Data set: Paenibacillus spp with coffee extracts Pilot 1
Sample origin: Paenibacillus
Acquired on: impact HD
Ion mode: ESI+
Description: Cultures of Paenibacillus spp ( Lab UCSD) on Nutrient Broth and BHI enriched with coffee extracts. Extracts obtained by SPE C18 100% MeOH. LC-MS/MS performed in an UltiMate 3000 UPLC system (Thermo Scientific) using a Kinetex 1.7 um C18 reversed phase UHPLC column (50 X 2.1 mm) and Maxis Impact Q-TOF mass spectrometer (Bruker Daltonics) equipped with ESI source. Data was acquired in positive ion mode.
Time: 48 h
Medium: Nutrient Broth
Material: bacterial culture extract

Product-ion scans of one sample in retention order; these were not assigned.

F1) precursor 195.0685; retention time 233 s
mass=138.0417, height=100
mass=110.0436, height=29
mass=195.0684, height=26
mass=123.0162, height=17
mass=83.0286, height=9
mass=109.0116, height=6
mass=139.0448, height=5
mass=154.0504, height=3
mass=98.0308, height=2
mass=69.0109, height=2
mass=70.0308, height=1
mass=111.0272, height=1
mass=124.0855, height=1

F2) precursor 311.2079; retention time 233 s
mass=309.1908, height=100
mass=110.0426, height=47
mass=84.0506, height=36
mass=120.0539, height=25
mass=311.2098, height=22
mass=98.9478, height=18
mass=264.1573, height=15
mass=252.0547, height=14
mass=172.0555, height=14
mass=136.0502, height=12
mass=129.0766, height=11
mass=221.0992, height=10
mass=130.0379, height=10
mass=156.0562, height=10
mass=93.0409, height=10
mass=176.0962, height=10
mass=151.0658, height=10
mass=154.0423, height=9
mass=159.0926, height=8
mass=179.0613, height=8
mass=70.0324, height=8
mass=139.0621, height=8

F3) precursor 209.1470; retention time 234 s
mass=125.0815, height=100
mass=82.0210, height=17
mass=209.1467, height=13
mass=167.0963, height=12
mass=126.0843, height=6
mass=149.0838, height=3
mass=81.0134, height=2
mass=69.0110, height=2
mass=83.0279, height=2
mass=179.0968, height=2
mass=191.1341, height=2
mass=109.0480, height=1
mass=98.0311, height=1
mass=147.0679, height=1
mass=154.0516, height=1
mass=70.0316, height=1

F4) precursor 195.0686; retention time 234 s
mass=138.0416, height=100
mass=110.0435, height=30
mass=195.0683, height=26
mass=123.0167, height=14
mass=83.0288, height=6
mass=139.0440, height=5
mass=109.0112, height=4
mass=154.0499, height=2
mass=70.0316, height=2
mass=111.0271, height=2
mass=98.0300, height=1
mass=124.0864, height=1
mass=69.0117, height=1

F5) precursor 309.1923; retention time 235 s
mass=309.1913, height=100
mass=110.0432, height=49
mass=84.0493, height=18
mass=231.1075, height=16
mass=70.0319, height=13
mass=193.0751, height=12
mass=120.0549, height=12
mass=112.0587, height=11
mass=307.1428, height=11
mass=207.1672, height=10
mass=98.9463, height=10
mass=156.0536, height=9
mass=84.0136, height=9
mass=95.0564, height=8
mass=130.0431, height=8
mass=123.0896, height=8
mass=291.1494, height=7
mass=129.0779, height=7
mass=136.0506, height=7
mass=137.0788, height=7
mass=162.0789, height=7
mass=135.0923, height=7

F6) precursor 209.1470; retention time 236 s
mass=125.0814, height=100
mass=82.0210, height=17
mass=209.1467, height=14
mass=167.0967, height=11
mass=126.0847, height=6
mass=69.0112, height=2
mass=149.0840, height=2
mass=81.0127, height=2
mass=109.0485, height=2
mass=179.0977, height=2
mass=83.0277, height=2
mass=154.0509, height=2
mass=70.0324, height=2
mass=138.1028, height=2
mass=191.1343, height=2
mass=98.0304, height=1
mass=148.0747, height=1
mass=95.0312, height=1
mass=147.0685, height=1
mass=110.0441, height=1

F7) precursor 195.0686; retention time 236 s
mass=138.0417, height=100
mass=195.0683, height=30
mass=110.0435, height=28
mass=123.0165, height=14
mass=83.0290, height=6
mass=139.0446, height=4
mass=109.0119, height=3
mass=154.0497, height=3
mass=70.0315, height=2
mass=124.0866, height=1
mass=69.0114, height=1
mass=111.0463, height=1
mass=98.0310, height=1
mass=111.0269, height=1
mass=93.0148, height=1

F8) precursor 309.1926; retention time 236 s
mass=309.1919, height=100
mass=110.0433, height=54
mass=120.0547, height=31
mass=129.0768, height=25
mass=70.0316, height=23
mass=112.0582, height=23
mass=84.0510, height=22
mass=231.1073, height=17
mass=84.0129, height=17
mass=159.0668, height=15
mass=176.0988, height=13
mass=157.0857, height=12
mass=195.0924, height=11
mass=156.0568, height=11
mass=98.9473, height=10
mass=83.0307, height=10
mass=93.0144, height=9
mass=95.0549, height=9
mass=307.1432, height=8
mass=136.0498, height=8
mass=195.0688, height=8
mass=175.0959, height=8

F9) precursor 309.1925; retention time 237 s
mass=309.1917, height=100
mass=110.0429, height=49
mass=120.0542, height=19
mass=84.0494, height=16
mass=70.0322, height=14
mass=231.1068, height=13
mass=162.0793, height=10
mass=130.0378, height=9
mass=98.9446, height=9
mass=129.0782, height=8
mass=159.0693, height=7
mass=176.0971, height=7
mass=105.0050, height=7
mass=112.0600, height=6
mass=84.0143, height=6
mass=207.1653, height=6
mass=249.1337, height=6
mass=207.1147, height=5
mass=155.0641, height=5
mass=291.1719, height=5
mass=91.0245, height=5
mass=136.0541, height=5

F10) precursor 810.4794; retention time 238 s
mass=229.1383, height=100
mass=183.1293, height=46
mass=469.2399, height=32
mass=439.2856, height=15
mass=372.1835, height=15
mass=230.1422, height=11
mass=211.1265, height=11
mass=470.2429, height=10
mass=582.3256, height=8
mass=70.0317, height=8
mass=441.2445, height=6
mass=554.3292, height=6
mass=86.0659, height=6
mass=184.1315, height=5
mass=440.2880, height=3
mass=344.1869, height=3
mass=583.3273, height=3
mass=373.1857, height=3
mass=555.3342, height=2
mass=442.2475, height=2
mass=324.2201, height=2
mass=342.2281, height=2

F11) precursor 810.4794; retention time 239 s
mass=229.1384, height=100
mass=183.1292, height=45
mass=469.2398, height=31
mass=230.1415, height=15
mass=211.1259, height=15
mass=439.2834, height=14
mass=372.1826, height=13
mass=70.0317, height=12
mass=470.2427, height=8
mass=86.0656, height=7
mass=441.2434, height=7
mass=582.3266, height=6
mass=554.3333, height=6
mass=184.1314, height=5
mass=440.2871, height=4
mass=373.1888, height=3
mass=344.1859, height=3
mass=583.3241, height=2
mass=231.0957, height=2
mass=120.0527, height=2
mass=442.2419, height=2
mass=263.1251, height=2

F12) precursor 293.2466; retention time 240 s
mass=193.1504, height=100
mass=151.1003, height=42
mass=136.0744, height=12
mass=194.1540, height=11
mass=293.2461, height=7
mass=152.1031, height=6
mass=110.0436, height=5
mass=178.1251, height=4
mass=150.0918, height=4
mass=120.0546, height=3
mass=84.0499, height=3
mass=137.0828, height=2
mass=108.0388, height=2
mass=105.0423, height=2
mass=129.0771, height=2
mass=176.1236, height=2
mass=135.0636, height=2
mass=70.0314, height=2
mass=103.0256, height=2
mass=109.0472, height=2
mass=147.9992, height=2
mass=195.1579, height=1

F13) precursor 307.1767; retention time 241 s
mass=307.1761, height=100
mass=110.0434, height=28
mass=70.0315, height=12
mass=84.0495, height=10
mass=231.1071, height=8
mass=129.0773, height=5
mass=93.0138, height=5
mass=98.9450, height=4
mass=121.0018, height=4
mass=86.0656, height=4
mass=130.0405, height=4
mass=118.0402, height=3
mass=83.0291, height=3
mass=95.0308, height=3
mass=105.0425, height=3
mass=125.0453, height=3
mass=226.1385, height=3
mass=156.0533, height=3
mass=176.0982, height=3
mass=119.0582, height=3
mass=122.0045, height=2
mass=148.0010, height=2

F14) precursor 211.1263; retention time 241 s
mass=169.0544, height=100
mass=193.0569, height=80
mass=125.0813, height=47
mass=110.0433, height=45
mass=70.0316, height=29
mass=154.0510, height=27
mass=167.0395, height=20
mass=138.1034, height=18
mass=211.1257, height=15
mass=98.0307, height=15
mass=83.0283, height=14
mass=93.0147, height=10
mass=192.0505, height=9
mass=194.0611, height=9
mass=82.0207, height=9
mass=115.0273, height=8
mass=170.0562, height=8
mass=209.1459, height=8
mass=185.0486, height=8
mass=167.0977, height=8
mass=114.0639, height=7
mass=156.0536, height=6

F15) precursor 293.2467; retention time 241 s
mass=193.1509, height=100
mass=151.0996, height=51
mass=136.0748, height=16
mass=194.1529, height=14
mass=293.2467, height=12
mass=120.0539, height=6
mass=110.0440, height=5
mass=70.0316, height=5
mass=137.0806, height=4
mass=150.0919, height=4
mass=129.0771, height=4
mass=84.0500, height=4
mass=178.1263, height=3
mass=105.0417, height=3
mass=152.1027, height=3
mass=86.0657, height=2
mass=158.0697, height=2
mass=108.0413, height=2
mass=135.0672, height=2
mass=98.9460, height=2
mass=112.0595, height=2
mass=138.0856, height=2

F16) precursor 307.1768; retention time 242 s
mass=307.1767, height=100
mass=110.0438, height=26
mass=84.0501, height=11
mass=231.1081, height=10
mass=129.0764, height=8
mass=70.0306, height=8
mass=91.0238, height=6
mass=176.0943, height=6
mass=120.0579, height=6
mass=109.0719, height=5
mass=95.0561, height=5
mass=291.2270, height=4
mass=86.0656, height=4
mass=112.0576, height=4
mass=115.0580, height=4
mass=130.0407, height=4
mass=93.0138, height=4
mass=155.0639, height=4
mass=249.1816, height=4
mass=305.1627, height=4
mass=159.0692, height=4
mass=111.0477, height=3

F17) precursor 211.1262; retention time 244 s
mass=110.0429, height=100
mass=125.0810, height=94
mass=169.0551, height=84
mass=193.0564, height=65
mass=70.0316, height=58
mass=98.0310, height=50
mass=154.0507, height=43
mass=138.1034, height=36
mass=211.1258, height=30
mass=83.0284, height=26
mass=167.0385, height=23
mass=93.0154, height=21
mass=167.0960, height=17
mass=82.0210, height=17
mass=156.0536, height=15
mass=114.0644, height=15
mass=170.0576, height=14
mass=183.1292, height=14
mass=162.0808, height=14
mass=81.0137, height=13
mass=111.0461, height=11
mass=185.0517, height=10

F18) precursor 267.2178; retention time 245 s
mass=130.0391, height=100
mass=95.0558, height=68
mass=81.0382, height=56
mass=110.0434, height=49
mass=93.0406, height=44
mass=133.0760, height=43
mass=175.1277, height=33
mass=121.0751, height=33
mass=119.0581, height=32
mass=120.0539, height=29
mass=109.0735, height=25
mass=135.0939, height=25
mass=241.0809, height=23
mass=107.0569, height=21
mass=147.0933, height=20
mass=91.0233, height=20
mass=111.0543, height=19
mass=79.0231, height=19
mass=105.0410, height=19
mass=149.1085, height=19
mass=216.0177, height=18
mass=145.0781, height=18

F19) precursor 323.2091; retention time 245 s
mass=323.2085, height=100
mass=110.0440, height=44
mass=84.0495, height=23
mass=231.1073, height=23
mass=70.0311, height=14
mass=130.0403, height=11
mass=129.0762, height=10
mass=120.0533, height=9
mass=84.0144, height=8
mass=321.1614, height=6
mass=194.0620, height=6
mass=136.0519, height=6
mass=235.1002, height=5
mass=249.1176, height=5
mass=103.0270, height=5
mass=86.0656, height=4
mass=166.0394, height=4
mass=91.0248, height=4
mass=185.0504, height=4
mass=183.1310, height=4
mass=116.0436, height=4
mass=156.0509, height=4

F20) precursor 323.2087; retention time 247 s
mass=323.2083, height=100
mass=110.0433, height=51
mass=231.1081, height=24
mass=84.0486, height=14
mass=70.0322, height=13
mass=130.0396, height=10
mass=194.0625, height=10
mass=152.1212, height=9
mass=185.0484, height=8
mass=84.0135, height=8
mass=129.0761, height=8
mass=321.1628, height=7
mass=136.0497, height=7
mass=86.0654, height=7
mass=237.0835, height=6
mass=98.9467, height=6
mass=176.0959, height=6
mass=112.0591, height=6
mass=93.0134, height=6
mass=195.0630, height=6
mass=120.0547, height=6
mass=219.0735, height=5

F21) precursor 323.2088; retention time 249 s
mass=110.0431, height=100
mass=323.2073, height=71
mass=84.0501, height=33
mass=231.1073, height=30
mass=129.0769, height=19
mass=237.0845, height=16
mass=120.0538, height=16
mass=86.0654, height=13
mass=194.0646, height=11
mass=70.0320, height=10
mass=156.0547, height=9
mass=98.9474, height=9
mass=103.0267, height=8
mass=278.1703, height=8
mass=84.0135, height=8
mass=166.0385, height=8
mass=72.0482, height=8
mass=83.0272, height=8
mass=130.0383, height=8
mass=112.0611, height=7
mass=176.0510, height=7
mass=162.0798, height=7

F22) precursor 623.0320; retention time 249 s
mass=540.0037, height=100
mass=623.0312, height=91
mass=477.9850, height=38
mass=558.0146, height=34
mass=393.9633, height=22
mass=475.9901, height=22
mass=455.9834, height=19
mass=331.9444, height=15
mass=413.9697, height=14
mass=415.9671, height=14
mass=541.0046, height=10
mass=351.9510, height=9
mass=289.9306, height=7
mass=457.9776, height=7
mass=323.2086, height=6
mass=373.9554, height=5
mass=290.9141, height=5
mass=353.9461, height=4
mass=333.9395, height=4
mass=269.9232, height=4
mass=287.9347, height=4
mass=291.9269, height=4

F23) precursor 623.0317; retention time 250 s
mass=540.0040, height=100
mass=623.0305, height=85
mass=477.9847, height=41
mass=558.0141, height=33
mass=475.9898, height=27
mass=393.9639, height=25
mass=455.9825, height=22
mass=413.9713, height=17
mass=415.9658, height=16
mass=331.9434, height=16
mass=541.0066, height=11
mass=351.9508, height=10
mass=289.9313, height=8
mass=457.9769, height=6
mass=269.9233, height=6
mass=287.9355, height=5
mass=373.9565, height=5
mass=395.9582, height=5
mass=333.9400, height=5
mass=291.9258, height=5
mass=329.9483, height=5
mass=290.9155, height=5

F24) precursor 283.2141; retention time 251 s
mass=110.0433, height=100
mass=156.0535, height=29
mass=211.1014, height=21
mass=70.0312, height=19
mass=162.0787, height=18
mass=109.0733, height=14
mass=95.0554, height=14
mass=235.1041, height=14
mass=107.0567, height=13
mass=111.0489, height=11
mass=147.0931, height=11
mass=121.0735, height=10
mass=84.0501, height=10
mass=161.1097, height=10
mass=91.0239, height=9
mass=93.0398, height=9
mass=93.0147, height=9
mass=112.0611, height=8
mass=135.0923, height=8
mass=228.1295, height=8
mass=217.0901, height=7
mass=133.0790, height=7

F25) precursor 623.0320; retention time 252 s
mass=540.0042, height=100
mass=623.0311, height=83
mass=477.9850, height=37
mass=558.0139, height=32
mass=475.9895, height=25
mass=393.9641, height=25
mass=455.9838, height=20
mass=413.9703, height=16
mass=415.9668, height=14
mass=331.9443, height=13
mass=351.9514, height=10
mass=541.0054, height=10
mass=289.9307, height=9
mass=321.1928, height=7
mass=457.9782, height=7
mass=290.9168, height=6
mass=323.2071, height=6
mass=373.9566, height=5
mass=269.9233, height=5
mass=395.9607, height=5
mass=353.9467, height=5
mass=329.9483, height=5

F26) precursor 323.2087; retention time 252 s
mass=321.1927, height=100
mass=323.2074, height=45
mass=110.0439, height=41
mass=231.1083, height=23
mass=84.0497, height=20
mass=120.0548, height=13
mass=70.0311, height=12
mass=129.0770, height=11
mass=130.0410, height=7
mass=312.0519, height=7
mass=86.0644, height=6
mass=176.0975, height=6
mass=84.0135, height=6
mass=235.1054, height=6
mass=156.0540, height=5
mass=115.0567, height=4
mass=159.0704, height=4
mass=155.0666, height=4
mass=93.0135, height=4
mass=82.0325, height=4
mass=112.0585, height=4
mass=232.1113, height=4

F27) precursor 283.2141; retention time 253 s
mass=110.0438, height=100
mass=156.0541, height=25
mass=211.1007, height=21
mass=93.0141, height=15
mass=95.0551, height=14
mass=70.0318, height=12
mass=152.0470, height=11
mass=84.0486, height=10
mass=235.1035, height=10
mass=135.0933, height=8
mass=79.0215, height=8
mass=149.1093, height=8
mass=162.0812, height=8
mass=109.0738, height=8
mass=228.1245, height=7
mass=130.0390, height=7
mass=169.0775, height=7
mass=91.0237, height=6
mass=115.0624, height=6
mass=95.0300, height=6
mass=81.0384, height=6
mass=133.0755, height=6

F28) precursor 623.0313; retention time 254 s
mass=540.0031, height=100
mass=623.0308, height=82
mass=477.9849, height=38
mass=558.0142, height=35
mass=475.9898, height=25
mass=455.9828, height=21
mass=393.9637, height=21
mass=415.9662, height=15
mass=413.9704, height=15
mass=331.9436, height=14
mass=541.0062, height=11
mass=351.9517, height=11
mass=289.9310, height=8
mass=457.9777, height=6
mass=373.9547, height=6
mass=329.9482, height=6
mass=353.9462, height=6
mass=287.9348, height=6
mass=333.9401, height=6
mass=269.9243, height=5
mass=345.1863, height=5
mass=125.9656, height=5

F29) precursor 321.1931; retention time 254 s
mass=321.1928, height=100
mass=110.0437, height=66
mass=84.0496, height=35
mass=231.1073, height=28
mass=129.0773, height=24
mass=70.0316, height=19
mass=86.0656, height=12
mass=235.1060, height=12
mass=120.0521, height=11
mass=130.0259, height=11
mass=253.1479, height=9
mass=176.0976, height=9
mass=84.0125, height=8
mass=112.0590, height=7
mass=232.1092, height=7
mass=183.1318, height=6
mass=156.0540, height=6
mass=166.0376, height=6
mass=103.0239, height=6
mass=141.0789, height=6
mass=152.0567, height=5
mass=148.9925, height=5

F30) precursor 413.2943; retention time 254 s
mass=254.1970, height=100
mass=142.0625, height=86
mass=255.2005, height=24
mass=241.1393, height=21
mass=143.0652, height=9
mass=413.2949, height=8
mass=158.0952, height=7
mass=110.0435, height=7
mass=144.0780, height=5
mass=129.0770, height=4
mass=70.0315, height=4
mass=120.0542, height=4
mass=84.0496, height=4
mass=242.1405, height=4
mass=270.2282, height=3
mass=82.0338, height=3
mass=301.1636, height=3
mass=218.1353, height=2
mass=86.0653, height=2
mass=333.1917, height=2
mass=256.2069, height=2
mass=195.0681, height=2

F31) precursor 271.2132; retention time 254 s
mass=110.0440, height=100
mass=256.2498, height=85
mass=84.0492, height=63
mass=195.0695, height=48
mass=102.0636, height=47
mass=88.0443, height=45
mass=93.0137, height=32
mass=98.9499, height=32
mass=229.0283, height=27
mass=169.0783, height=27
mass=120.0548, height=26
mass=156.0203, height=26
mass=95.0572, height=26
mass=106.0583, height=26
mass=235.1006, height=25
mass=83.0273, height=24
mass=107.0567, height=23
mass=158.0429, height=22
mass=172.0840, height=22
mass=141.0666, height=22

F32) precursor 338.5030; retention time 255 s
mass=110.0433, height=100
mass=244.1499, height=49
mass=147.0890, height=37
mass=129.0766, height=31
mass=84.0494, height=28
mass=70.0324, height=25
mass=120.0553, height=18
mass=217.1178, height=16
mass=266.1436, height=13
mass=130.0586, height=12
mass=155.0665, height=12
mass=111.0459, height=12
mass=292.9742, height=11
mass=115.0586, height=10
mass=226.1080, height=10
mass=148.0934, height=9
mass=245.1545, height=9
mass=248.1369, height=9
mass=93.0150, height=8
mass=139.0986, height=8
mass=209.1083, height=7
mass=184.0876, height=7

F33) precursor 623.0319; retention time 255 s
mass=540.0043, height=100
mass=623.0319, height=86
mass=477.9851, height=38
mass=558.0141, height=36
mass=393.9639, height=29
mass=475.9906, height=24
mass=455.9834, height=22
mass=413.9702, height=17
mass=415.9658, height=15
mass=331.9444, height=15
mass=351.9513, height=10
mass=541.0059, height=9
mass=289.9313, height=9
mass=457.9791, height=6
mass=269.9249, height=6
mass=353.9477, height=6
mass=373.9576, height=6
mass=290.9157, height=6
mass=333.9403, height=5
mass=395.9602, height=5
mass=125.9654, height=5
mass=349.9560, height=5

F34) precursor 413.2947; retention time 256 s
mass=254.1968, height=100
mass=142.0625, height=84
mass=241.1389, height=23
mass=255.2003, height=22
mass=144.0781, height=8
mass=143.0655, height=6
mass=110.0439, height=6
mass=413.2924, height=6
mass=301.1659, height=4
mass=84.0498, height=3
mass=355.2058, height=3
mass=82.0342, height=3
mass=242.1414, height=3
mass=70.0315, height=3
mass=256.2079, height=3
mass=120.0547, height=3
mass=158.0942, height=2
mass=373.2195, height=2
mass=129.0750, height=2
mass=337.1930, height=2
mass=112.0595, height=2
mass=126.0653, height=2

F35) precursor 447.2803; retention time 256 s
mass=254.1967, height=100
mass=142.0622, height=82
mass=255.1998, height=19
mass=275.1260, height=16
mass=143.0648, height=8
mass=447.2787, height=7
mass=132.0557, height=4
mass=276.1288, height=4
mass=70.0315, height=4
mass=110.0434, height=3
mass=84.0497, height=3
mass=335.1502, height=3
mass=178.0661, height=3
mass=100.0468, height=3
mass=129.0770, height=2
mass=82.0337, height=2
mass=256.2055, height=2
mass=86.0663, height=2
mass=337.1994, height=2
mass=120.0542, height=1
mass=136.0510, height=1
mass=155.0599, height=1

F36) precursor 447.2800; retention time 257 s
mass=254.1967, height=100
mass=142.0624, height=90
mass=255.2000, height=24
mass=275.1259, height=16
mass=143.0654, height=11
mass=70.0320, height=7
mass=144.0766, height=6
mass=447.2808, height=6
mass=256.2101, height=5
mass=110.0439, height=5
mass=355.2061, height=4
mass=84.0490, height=4
mass=132.0562, height=4
mass=82.0338, height=4
mass=276.1297, height=4
mass=129.0763, height=3
mass=120.0541, height=3
mass=335.1480, height=3
mass=195.0695, height=3
mass=178.0677, height=2
mass=100.0465, height=2
mass=86.0652, height=2

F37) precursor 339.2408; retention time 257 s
mass=110.0438, height=100
mass=339.2395, height=32
mass=84.0490, height=32
mass=70.0313, height=32
mass=129.0765, height=30
mass=120.0537, height=28
mass=147.0882, height=19
mass=244.1513, height=16
mass=301.1550, height=15
mass=292.9747, height=12
mass=130.0607, height=12
mass=231.1058, height=10
mass=155.0706, height=9
mass=283.1491, height=9
mass=111.0458, height=8
mass=337.2229, height=8
mass=112.0603, height=7
mass=195.0913, height=7
mass=98.9462, height=7
mass=156.0547, height=7
mass=177.1150, height=7
mass=140.0556, height=7

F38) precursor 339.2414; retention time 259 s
mass=110.0433, height=100
mass=70.0311, height=28
mass=84.0494, height=20
mass=337.2245, height=20
mass=120.0539, height=19
mass=339.2363, height=18
mass=129.0765, height=17
mass=130.0609, height=15
mass=244.1507, height=14
mass=147.0910, height=11
mass=98.9464, height=11
mass=112.0575, height=10
mass=83.0311, height=9
mass=136.0520, height=9
mass=231.1061, height=8
mass=111.0476, height=8
mass=93.0157, height=7
mass=266.1463, height=7
mass=303.2066, height=7
mass=249.1167, height=6
mass=116.9590, height=6
mass=195.0603, height=6

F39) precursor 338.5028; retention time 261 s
mass=110.0435, height=100
mass=136.0505, height=70
mass=165.0325, height=46
mass=244.1490, height=40
mass=120.0544, height=31
mass=129.0757, height=26
mass=130.0608, height=26
mass=147.0897, height=23
mass=84.0503, height=22
mass=323.1786, height=19
mass=182.0603, height=18
mass=70.0319, height=17
mass=123.0174, height=16
mass=217.1158, height=13
mass=155.0692, height=10
mass=303.1354, height=10
mass=147.0204, height=10
mass=256.9518, height=9
mass=266.1491, height=8
mass=271.1128, height=8
mass=231.1092, height=8
mass=285.1212, height=7

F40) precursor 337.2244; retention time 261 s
mass=110.0435, height=100
mass=136.0510, height=45
mass=84.0495, height=39
mass=70.0317, height=27
mass=337.2239, height=26
mass=129.0757, height=24
mass=120.0540, height=21
mass=165.0325, height=20
mass=147.0884, height=20
mass=244.1499, height=19
mass=323.1799, height=16
mass=130.0614, height=14
mass=98.9454, height=11
mass=119.0212, height=11
mass=217.1147, height=11
mass=335.2080, height=10
mass=231.1064, height=9
mass=123.0200, height=9
mass=303.1359, height=7
mass=84.0129, height=7
mass=249.1186, height=7
mass=112.0573, height=7

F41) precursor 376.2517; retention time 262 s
mass=376.2514, height=100
mass=302.1745, height=41
mass=292.1899, height=37
mass=209.1107, height=27
mass=293.1751, height=19
mass=275.1620, height=16
mass=218.1116, height=12
mass=303.1776, height=9
mass=208.1263, height=8
mass=219.0967, height=4
mass=125.0456, height=4
mass=210.1125, height=4
mass=358.2399, height=4
mass=126.0295, height=4
mass=294.1776, height=4
mass=276.1657, height=3
mass=191.0988, height=2
mass=274.1792, height=2
mass=343.2161, height=1
mass=359.2427, height=1
mass=110.0431, height=1
mass=260.1383, height=1

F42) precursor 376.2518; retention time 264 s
mass=376.2514, height=100
mass=302.1746, height=42
mass=292.1897, height=37
mass=209.1106, height=27
mass=293.1750, height=20
mass=275.1624, height=16
mass=218.1116, height=13
mass=303.1782, height=9
mass=208.1267, height=7
mass=125.0450, height=5
mass=126.0290, height=4
mass=210.1121, height=4
mass=294.1780, height=4
mass=276.1660, height=4
mass=219.0977, height=4
mass=358.2395, height=3
mass=274.1767, height=2
mass=191.0989, height=2
mass=343.2150, height=1
mass=359.2430, height=1
mass=304.1803, height=1
mass=260.1350, height=1

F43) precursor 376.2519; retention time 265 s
mass=376.2516, height=100
mass=302.1754, height=45
mass=292.1897, height=38
mass=209.1108, height=31
mass=293.1747, height=23
mass=275.1622, height=20
mass=218.1117, height=13
mass=208.1272, height=12
mass=303.1788, height=10
mass=125.0449, height=6
mass=358.2404, height=5
mass=294.1778, height=5
mass=126.0304, height=5
mass=210.1137, height=5
mass=276.1663, height=4
mass=219.0966, height=4
mass=274.1780, height=3
mass=110.0435, height=2
mass=191.0988, height=2
mass=343.2181, height=2
mass=260.1385, height=2
mass=120.0552, height=2

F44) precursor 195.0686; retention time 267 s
mass=138.0418, height=100
mass=195.0686, height=25
mass=110.0435, height=23
mass=123.0164, height=16
mass=83.0287, height=8
mass=109.0117, height=4
mass=139.0444, height=3
mass=69.0112, height=2
mass=111.0281, height=2
mass=70.0309, height=2
mass=154.0498, height=2
mass=124.0854, height=1
mass=111.0453, height=1

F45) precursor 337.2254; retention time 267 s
mass=110.0433, height=100
mass=335.2087, height=54
mass=120.0532, height=25
mass=337.2258, height=20
mass=70.0323, height=19
mass=84.0491, height=19
mass=129.0758, height=17
mass=244.1519, height=13
mass=176.1248, height=12
mass=93.0147, height=11
mass=147.0920, height=10
mass=292.9761, height=9
mass=138.0411, height=8
mass=112.0603, height=8
mass=151.0679, height=8
mass=139.0988, height=7
mass=111.0475, height=6
mass=83.0299, height=6
mass=240.1207, height=6
mass=130.0594, height=6
mass=84.0124, height=5
mass=217.1150, height=5

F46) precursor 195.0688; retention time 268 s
mass=138.0415, height=100
mass=110.0437, height=27
mass=195.0682, height=23
mass=123.0167, height=18
mass=83.0290, height=9
mass=109.0121, height=6
mass=139.0450, height=5
mass=154.0512, height=2
mass=69.0106, height=2
mass=98.0299, height=2
mass=70.0316, height=2
mass=111.0277, height=1
mass=111.0465, height=1

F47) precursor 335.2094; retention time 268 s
mass=110.0434, height=100
mass=335.2097, height=71
mass=129.0765, height=34
mass=84.0495, height=31
mass=70.0317, height=28
mass=120.0542, height=27
mass=98.9466, height=17
mass=147.0891, height=15
mass=244.1537, height=13
mass=176.1192, height=10
mass=226.1382, height=9
mass=130.0610, height=9
mass=156.0549, height=9
mass=84.0132, height=9
mass=174.1059, height=8
mass=190.1408, height=8
mass=103.0260, height=7
mass=138.0676, height=7
mass=139.0610, height=7
mass=217.1152, height=7
mass=240.1181, height=7
mass=249.1183, height=7

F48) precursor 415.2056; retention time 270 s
mass=119.0589, height=100
mass=120.0625, height=13
mass=107.0575, height=12
mass=135.0558, height=12
mass=91.0240, height=5
mass=133.0401, height=3
mass=117.0432, height=3
mass=136.0593, height=2
mass=104.0326, height=1
mass=103.0261, height=1
mass=105.0415, height=1

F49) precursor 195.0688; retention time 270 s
mass=138.0417, height=100
mass=195.0684, height=27
mass=110.0436, height=25
mass=123.0164, height=14
mass=83.0290, height=6
mass=109.0115, height=5
mass=139.0448, height=5
mass=154.0498, height=3
mass=69.0109, height=2
mass=98.0325, height=2
mass=111.0455, height=2
mass=111.0276, height=1
mass=70.0321, height=1
mass=124.0857, height=1
mass=81.0116, height=1

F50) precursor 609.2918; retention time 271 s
mass=195.0686, height=100
mass=119.0590, height=56
mass=135.0557, height=25
mass=196.0714, height=11
mass=120.0624, height=7
mass=138.0419, height=6
mass=107.0575, height=5
mass=136.0584, height=3
mass=129.0294, height=3
mass=437.1862, height=2
mass=415.2072, height=2
mass=147.0424, height=2
mass=281.1270, height=2
mass=91.0242, height=2
mass=133.0392, height=1
mass=111.0162, height=1
mass=438.1906, height=1
mass=110.0434, height=1

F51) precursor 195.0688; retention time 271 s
mass=138.0418, height=100
mass=110.0438, height=25
mass=195.0683, height=24
mass=123.0166, height=16
mass=83.0286, height=7
mass=139.0455, height=4
mass=109.0116, height=4
mass=154.0512, height=2
mass=69.0117, height=2
mass=121.0022, height=2
mass=98.0300, height=2
mass=95.0198, height=2
mass=70.0320, height=2
mass=111.0283, height=1
mass=124.0854, height=1
mass=81.0132, height=1

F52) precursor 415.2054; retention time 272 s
mass=119.0589, height=100
mass=135.0558, height=14
mass=120.0622, height=12
mass=107.0575, height=10
mass=91.0237, height=5
mass=133.0397, height=3
mass=155.0591, height=2
mass=117.0428, height=2
mass=110.0423, height=2
mass=136.0597, height=1
mass=129.0770, height=1
mass=103.0261, height=1
mass=315.1763, height=1

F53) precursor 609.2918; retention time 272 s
mass=195.0687, height=100
mass=119.0589, height=57
mass=135.0560, height=28
mass=196.0714, height=12
mass=120.0620, height=7
mass=138.0420, height=6
mass=107.0571, height=6
mass=129.0293, height=3
mass=437.1876, height=3
mass=136.0589, height=3
mass=281.1256, height=2
mass=415.2050, height=2
mass=369.1864, height=2
mass=133.0403, height=2
mass=111.0161, height=2
mass=147.0425, height=2
mass=129.0771, height=1
mass=351.1777, height=1
mass=86.0646, height=1
mass=91.0237, height=1

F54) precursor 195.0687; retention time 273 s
mass=138.0417, height=100
mass=110.0433, height=27
mass=195.0683, height=26
mass=123.0166, height=17
mass=83.0286, height=7
mass=139.0455, height=5
mass=109.0117, height=4
mass=154.0502, height=2
mass=69.0112, height=2
mass=98.0301, height=2
mass=111.0281, height=2
mass=70.0317, height=1
mass=121.0028, height=1
mass=111.0457, height=1
mass=81.0132, height=1
mass=124.0861, height=1

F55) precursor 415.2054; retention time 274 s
mass=119.0587, height=100
mass=120.0602, height=18
mass=155.0604, height=17
mass=315.1725, height=16
mass=110.0441, height=13
mass=107.0582, height=10
mass=297.1638, height=9
mass=129.0753, height=7
mass=86.0656, height=7
mass=91.0245, height=7
mass=337.1918, height=6
mass=136.0493, height=6
mass=135.0556, height=4
mass=373.2187, height=4
mass=409.1483, height=4
mass=156.0592, height=4
mass=70.0310, height=4
mass=84.0497, height=4
mass=104.9623, height=4
mass=391.1333, height=4
mass=100.0475, height=3
mass=83.0178, height=3

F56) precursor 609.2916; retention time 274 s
mass=195.0683, height=100
mass=119.0582, height=68
mass=135.0565, height=30
mass=373.2166, height=15
mass=129.0781, height=13
mass=196.0732, height=12
mass=120.0540, height=11
mass=369.1856, height=11
mass=110.0427, height=10
mass=138.0418, height=10
mass=107.0583, height=9
mass=86.0644, height=7
mass=315.1715, height=6
mass=155.0595, height=5
mass=226.1360, height=5
mass=127.0614, height=5
mass=355.2057, height=4
mass=437.1834, height=4
mass=333.1905, height=4
mass=235.0989, height=4
mass=606.8257, height=4
mass=181.0664, height=4

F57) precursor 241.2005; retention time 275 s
mass=98.9461, height=100
mass=116.9594, height=39
mass=134.9709, height=19
mass=95.0556, height=16
mass=107.0573, height=13
mass=93.0393, height=13
mass=81.0384, height=10
mass=83.0546, height=9
mass=70.0309, height=8
mass=69.0369, height=8
mass=120.0529, height=7
mass=97.0731, height=6
mass=152.9859, height=6
mass=97.0381, height=5
mass=149.1082, height=5
mass=121.0761, height=5
mass=135.0908, height=5
mass=91.0234, height=4
mass=154.0512, height=4
mass=176.9887, height=4

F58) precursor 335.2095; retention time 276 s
mass=110.0434, height=100
mass=84.0496, height=26
mass=144.0572, height=22
mass=129.0768, height=21
mass=335.2128, height=21
mass=120.0537, height=21
mass=98.9456, height=20
mass=315.1714, height=17
mass=130.0616, height=17
mass=172.0762, height=17
mass=244.1483, height=15
mass=70.0311, height=14
mass=147.0902, height=12
mass=145.0574, height=10
mass=110.0701, height=10
mass=295.1436, height=10
mass=167.0959, height=9
mass=331.1820, height=9
mass=171.0791, height=8
mass=112.0578, height=8
mass=129.0154, height=8
mass=139.0616, height=8

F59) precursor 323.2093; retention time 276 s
mass=185.0512, height=100
mass=167.0385, height=50
mass=110.0428, height=23
mass=280.1302, height=18
mass=323.2108, height=17
mass=213.0500, height=16
mass=186.0556, height=10
mass=231.1089, height=9
mass=84.0497, height=7
mass=120.0538, height=7
mass=195.0328, height=6
mass=140.0254, height=5
mass=281.1337, height=5
mass=70.0301, height=4
mass=151.0609, height=4
mass=112.0595, height=4
mass=214.1139, height=4
mass=168.0430, height=4
mass=130.0784, height=4
mass=139.0554, height=4
mass=177.0833, height=4
mass=86.0644, height=3

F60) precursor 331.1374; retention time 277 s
mass=144.0573, height=100
mass=170.0782, height=90
mass=188.0324, height=22
mass=114.0089, height=19
mass=155.0510, height=17
mass=110.0437, height=17
mass=113.0015, height=14
mass=128.0272, height=14
mass=172.0782, height=14
mass=145.0600, height=13
mass=186.0384, height=13
mass=173.0098, height=13
mass=127.0195, height=12
mass=168.0620, height=12
mass=156.0588, height=11
mass=162.0148, height=11
mass=130.0401, height=10
mass=94.0360, height=9
mass=214.0706, height=9
mass=171.0782, height=8
mass=169.0713, height=7
mass=137.0936, height=7
